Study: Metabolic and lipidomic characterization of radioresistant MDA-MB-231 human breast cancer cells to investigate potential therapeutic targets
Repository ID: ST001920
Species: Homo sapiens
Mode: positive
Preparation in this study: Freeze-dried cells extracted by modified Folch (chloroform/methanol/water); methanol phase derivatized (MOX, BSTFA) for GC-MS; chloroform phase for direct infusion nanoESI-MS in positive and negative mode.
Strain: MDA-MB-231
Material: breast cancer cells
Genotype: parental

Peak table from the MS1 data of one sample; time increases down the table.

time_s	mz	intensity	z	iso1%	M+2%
8	724.5	1.1e4	-	-	-
8	644.6	1.0e4	-	-	-
8	1078.7	9.9e3	-	-	-
8	805.4	2.1e4	-	-	-
8	596.2	2.0e4	-	-	-
8	1040.6	1.6e4	-	-	-
8	754.5	1.5e4	-	-	-
8	828.4	1.5e4	-	-	-
8	622.5	1.4e4	-	-	-
8	702.3	1.4e4	-	-	-
8	532.6	1.3e4	-	-	-
8	605.1	1.2e4	-	-	-
8	1058.1	1.2e4	-	-	-
8	580.5	1.1e4	-	-	-
8	850.5	1.0e4	-	-	-
8	845.3	9.9e3	-	-	-
8	690.2	1.8e4	-	-	-
8	780.6	1.7e4	-	-	-
8	1008.7	1.6e4	-	-	-
8	1073.2	1.6e4	-	-	-
8	522.4	1.6e4	-	-	-
8	830.5	1.6e4	-	-	-
8	770.5	1.5e4	-	-	-
8	812.0	1.5e4	-	-	-
8	757.6	1.4e4	-	-	-
8	795.2	1.3e4	-	-	-
8	1037.8	1.3e4	-	-	-
8	642.9	1.2e4	-	-	-
8	946.5	1.1e4	-	-	-
8	678.3	1.0e4	-	-	-
8	676.1	9.3e3	-	-	-
8	812.6	1.8e4	-	-	-
8	836.0	1.6e4	-	-	-
8	504.6	1.6e4	-	-	-
8	838.7	1.3e4	-	-	-
8	643.3	1.3e4	-	-	-
8	1119.0	1.1e4	-	-	-
8	1029.0	1.1e4	-	-	-
8	749.0	1.0e4	-	-	-
8	806.5	1.9e4	-	-	-
